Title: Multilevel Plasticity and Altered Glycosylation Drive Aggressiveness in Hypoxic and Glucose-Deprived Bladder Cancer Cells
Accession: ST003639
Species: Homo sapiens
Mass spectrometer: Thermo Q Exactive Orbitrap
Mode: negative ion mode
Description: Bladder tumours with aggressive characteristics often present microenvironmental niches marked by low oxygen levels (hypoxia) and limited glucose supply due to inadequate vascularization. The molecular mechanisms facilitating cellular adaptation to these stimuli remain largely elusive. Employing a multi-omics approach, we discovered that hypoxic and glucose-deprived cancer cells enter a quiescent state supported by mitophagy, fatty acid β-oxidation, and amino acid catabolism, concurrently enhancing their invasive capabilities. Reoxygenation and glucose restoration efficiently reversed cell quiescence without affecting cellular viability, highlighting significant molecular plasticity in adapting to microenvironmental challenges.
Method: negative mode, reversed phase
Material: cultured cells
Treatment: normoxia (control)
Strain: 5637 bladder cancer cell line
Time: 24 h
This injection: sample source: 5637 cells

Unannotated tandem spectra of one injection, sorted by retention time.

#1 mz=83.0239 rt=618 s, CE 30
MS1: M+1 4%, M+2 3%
strong (>30%): 83.0240
weak (<5%): 66.9581 60.4868 55.7877 53.2833

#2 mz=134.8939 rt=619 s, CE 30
strong (>30%): 134.8940
weak (<5%): 99.9249

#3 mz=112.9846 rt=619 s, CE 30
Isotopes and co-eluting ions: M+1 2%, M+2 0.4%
strong (>30%): 68.9946
weak (<5%): 112.9848

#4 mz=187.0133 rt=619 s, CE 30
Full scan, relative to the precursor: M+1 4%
strong (>30%): 125.0966 187.0138 98.1032 113.0550 85.8956 79.8855

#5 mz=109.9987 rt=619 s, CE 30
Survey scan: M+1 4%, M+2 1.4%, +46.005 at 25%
strong (>30%): 109.9988
medium (5-30%): 99.9905
weak (<5%): 66.0084 88.8835 71.0055

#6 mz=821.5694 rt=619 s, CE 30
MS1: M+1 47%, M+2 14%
strong (>30%): 61.9871
medium (5-30%): 661.0267
weak (<5%): 281.2523 564.3833 163.8518 210.1782

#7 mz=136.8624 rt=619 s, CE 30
strong (>30%): 136.8625
medium (5-30%): 99.9245 66.0084 65.9971 93.0337 109.0512 65.0131

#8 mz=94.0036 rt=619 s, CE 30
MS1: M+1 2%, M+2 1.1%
strong (>30%): 94.0036
medium (5-30%): 66.0085 79.9562 67.7374 73.6272 52.4458 55.2937

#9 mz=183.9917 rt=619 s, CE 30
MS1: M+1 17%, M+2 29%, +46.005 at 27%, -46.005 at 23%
strong (>30%): 68.9946 112.9846 113.9882 90.0087
medium (5-30%): 69.9978 114.9890 142.0519 77.9636 92.0426 61.9870

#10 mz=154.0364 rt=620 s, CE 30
strong (>30%): 127.0252 87.9993 85.0033
medium (5-30%): 102.0299 151.1110 65.9539

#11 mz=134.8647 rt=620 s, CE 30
strong (>30%): 134.8651 99.9248

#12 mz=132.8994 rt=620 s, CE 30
strong (>30%): 68.9946 132.8994
medium (5-30%): 112.9847 115.9199

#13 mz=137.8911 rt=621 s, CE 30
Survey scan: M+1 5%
strong (>30%): 137.8909 96.9593
medium (5-30%): 108.0208 96.9644
weak (<5%): 117.8714 86.9090

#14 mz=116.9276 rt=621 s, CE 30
strong (>30%): 116.9276
medium (5-30%): 99.9248 66.0086
weak (<5%): 100.9249 90.0085

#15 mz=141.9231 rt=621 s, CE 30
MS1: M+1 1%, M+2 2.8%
strong (>30%): 99.9248
medium (5-30%): 109.9329 100.9249 141.9232

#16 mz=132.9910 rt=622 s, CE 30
strong (>30%): 68.9946 112.9848
medium (5-30%): 115.9197

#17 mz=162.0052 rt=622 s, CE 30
strong (>30%): 115.9198
medium (5-30%): 118.0150 66.0086 61.9872 116.9200
weak (<5%): 118.9918

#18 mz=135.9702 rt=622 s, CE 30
strong (>30%): 135.9702 66.0084
medium (5-30%): 99.9247 93.0196 65.0132 100.9250 109.0509 80.9640 65.9972 121.8948

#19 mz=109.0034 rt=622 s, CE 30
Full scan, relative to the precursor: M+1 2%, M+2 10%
strong (>30%): 81.9923
medium (5-30%): 109.0038 91.0391 69.9136 55.9756

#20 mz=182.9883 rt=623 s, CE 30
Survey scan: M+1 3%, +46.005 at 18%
strong (>30%): 112.9846 68.9945

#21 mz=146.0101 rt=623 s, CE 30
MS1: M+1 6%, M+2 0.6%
strong (>30%): 61.9871
medium (5-30%): 146.0101

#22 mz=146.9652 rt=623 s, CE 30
strong (>30%): 61.9872

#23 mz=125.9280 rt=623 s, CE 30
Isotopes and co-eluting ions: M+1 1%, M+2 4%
strong (>30%): 125.9280
weak (<5%): 61.9871 69.1147 66.2016 60.6035 51.2023

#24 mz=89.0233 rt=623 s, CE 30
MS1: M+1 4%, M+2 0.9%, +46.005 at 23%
strong (>30%): 89.0234
weak (<5%): 72.6373 75.9903 57.3553 80.5401 80.8375 58.8940 55.6871

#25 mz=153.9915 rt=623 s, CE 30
strong (>30%): 127.0253 85.0033 153.9914 87.9995
medium (5-30%): 103.9945 115.9778 54.9505

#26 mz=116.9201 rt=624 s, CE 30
strong (>30%): 99.9248 66.0085
medium (5-30%): 100.9249 90.0085
weak (<5%): 73.0281

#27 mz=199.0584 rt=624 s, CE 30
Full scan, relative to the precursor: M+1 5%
strong (>30%): 61.9871

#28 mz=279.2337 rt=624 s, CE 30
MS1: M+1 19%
strong (>30%): 279.2338
weak (<5%): 86.8911 171.0428 139.9655 182.2228 127.0295

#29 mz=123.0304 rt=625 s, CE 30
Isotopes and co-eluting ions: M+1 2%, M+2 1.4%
strong (>30%): 96.0193
medium (5-30%): 79.9561 92.6282 119.1782

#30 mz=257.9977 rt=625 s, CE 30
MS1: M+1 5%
strong (>30%): 237.9922
medium (5-30%): 160.0072 188.8372 146.1769 159.8861 195.8913 79.0797 66.8898 64.0133

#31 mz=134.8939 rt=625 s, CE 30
strong (>30%): 134.8940
weak (<5%): 99.9246

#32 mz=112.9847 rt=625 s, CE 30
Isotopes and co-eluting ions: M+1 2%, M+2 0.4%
strong (>30%): 68.9945
weak (<5%): 112.9847

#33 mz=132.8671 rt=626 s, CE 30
strong (>30%): 132.8671 68.9945
medium (5-30%): 112.9846 115.9199
weak (<5%): 106.0403 90.0085

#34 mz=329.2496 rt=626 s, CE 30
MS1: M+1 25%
strong (>30%): 329.2501
medium (5-30%): 285.2596 59.0126 144.9911

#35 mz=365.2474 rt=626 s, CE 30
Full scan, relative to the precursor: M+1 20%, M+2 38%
strong (>30%): 213.8585 61.9870 127.9875 291.7193 245.1173 181.0785 53.0428 63.9433

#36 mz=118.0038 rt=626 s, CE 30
strong (>30%): 66.0086
medium (5-30%): 118.0040 100.9248

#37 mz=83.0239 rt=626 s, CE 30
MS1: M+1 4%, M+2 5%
strong (>30%): 83.0239
medium (5-30%): 66.9579
weak (<5%): 55.9080

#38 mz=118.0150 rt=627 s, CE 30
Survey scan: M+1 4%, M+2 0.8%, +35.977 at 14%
strong (>30%): 66.0085 118.0150
weak (<5%): 100.9249

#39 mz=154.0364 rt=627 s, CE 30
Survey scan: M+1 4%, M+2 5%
strong (>30%): 127.0253 85.0032 87.9993
medium (5-30%): 102.0300 115.9493 108.1181
weak (<5%): 63.8877

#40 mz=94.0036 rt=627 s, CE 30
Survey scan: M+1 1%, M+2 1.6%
strong (>30%): 94.0035
medium (5-30%): 79.9561 66.0085 73.7712 55.8648

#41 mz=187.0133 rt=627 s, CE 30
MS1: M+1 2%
strong (>30%): 92.6290 165.2552
medium (5-30%): 180.8046 165.3008 95.3317 74.2964 171.6294 78.6707

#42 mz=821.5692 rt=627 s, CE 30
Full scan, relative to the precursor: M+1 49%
strong (>30%): 61.9871
weak (<5%): 634.0981 341.4083

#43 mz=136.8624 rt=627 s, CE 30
strong (>30%): 136.8628 99.9248
medium (5-30%): 66.0084 65.0133 80.9639

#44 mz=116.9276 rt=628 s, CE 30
strong (>30%): 116.9277
medium (5-30%): 99.9248 66.0086
weak (<5%): 100.9248 90.0089 73.0283

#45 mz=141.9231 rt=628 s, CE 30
strong (>30%): 99.9248
medium (5-30%): 109.9331 100.9249
weak (<5%): 141.9233

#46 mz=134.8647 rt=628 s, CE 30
strong (>30%): 134.8655 99.9249

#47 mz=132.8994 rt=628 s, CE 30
strong (>30%): 68.9946 132.8995 115.9200
medium (5-30%): 112.9849
weak (<5%): 106.0399

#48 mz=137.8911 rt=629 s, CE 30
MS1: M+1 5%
strong (>30%): 137.8914 96.9593
medium (5-30%): 108.0205 80.9641 65.9972
weak (<5%): 72.0686 77.9643 95.9750 52.0497

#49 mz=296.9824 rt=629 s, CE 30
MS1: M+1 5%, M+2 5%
strong (>30%): 112.9848 68.9945
medium (5-30%): 165.1964 205.9813
weak (<5%): 56.0615

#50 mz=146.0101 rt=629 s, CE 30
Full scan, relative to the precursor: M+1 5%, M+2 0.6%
strong (>30%): 61.9872
medium (5-30%): 146.0100

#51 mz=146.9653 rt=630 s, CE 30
strong (>30%): 61.9872

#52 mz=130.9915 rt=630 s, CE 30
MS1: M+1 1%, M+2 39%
strong (>30%): 61.9872

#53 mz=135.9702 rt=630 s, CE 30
strong (>30%): 135.9703 66.0084 65.0132
medium (5-30%): 99.9246 80.9640 65.9973 100.9249 93.0196 73.9752 114.0608

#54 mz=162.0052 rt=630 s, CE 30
strong (>30%): 115.9198
medium (5-30%): 118.0151 66.0086 61.9871 116.9199
weak (<5%): 118.9918

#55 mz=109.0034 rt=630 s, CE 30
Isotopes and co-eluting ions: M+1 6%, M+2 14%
strong (>30%): 81.9922 109.0039 104.1360 92.0417 84.0441 85.1055

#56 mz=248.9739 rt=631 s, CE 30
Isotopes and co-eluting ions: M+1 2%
strong (>30%): 248.9740
medium (5-30%): 165.2645 165.7426 80.2608 94.5922 71.2151 72.4442 82.8174 51.5400

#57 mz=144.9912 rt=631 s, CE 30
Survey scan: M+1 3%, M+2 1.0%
strong (>30%): 80.9946 115.9199
medium (5-30%): 118.0148 62.9874
weak (<5%): 66.0084 71.0399 58.9075 65.9974

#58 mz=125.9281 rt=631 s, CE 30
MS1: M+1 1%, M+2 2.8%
strong (>30%): 125.9281
weak (<5%): 79.6885 51.6199 96.9595 68.7478 70.5646

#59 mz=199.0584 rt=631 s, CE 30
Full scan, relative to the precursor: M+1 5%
strong (>30%): 61.9872

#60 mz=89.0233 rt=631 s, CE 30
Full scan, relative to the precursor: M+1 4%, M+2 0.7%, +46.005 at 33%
strong (>30%): 89.0234
medium (5-30%): 65.6018
weak (<5%): 60.1466 60.0617
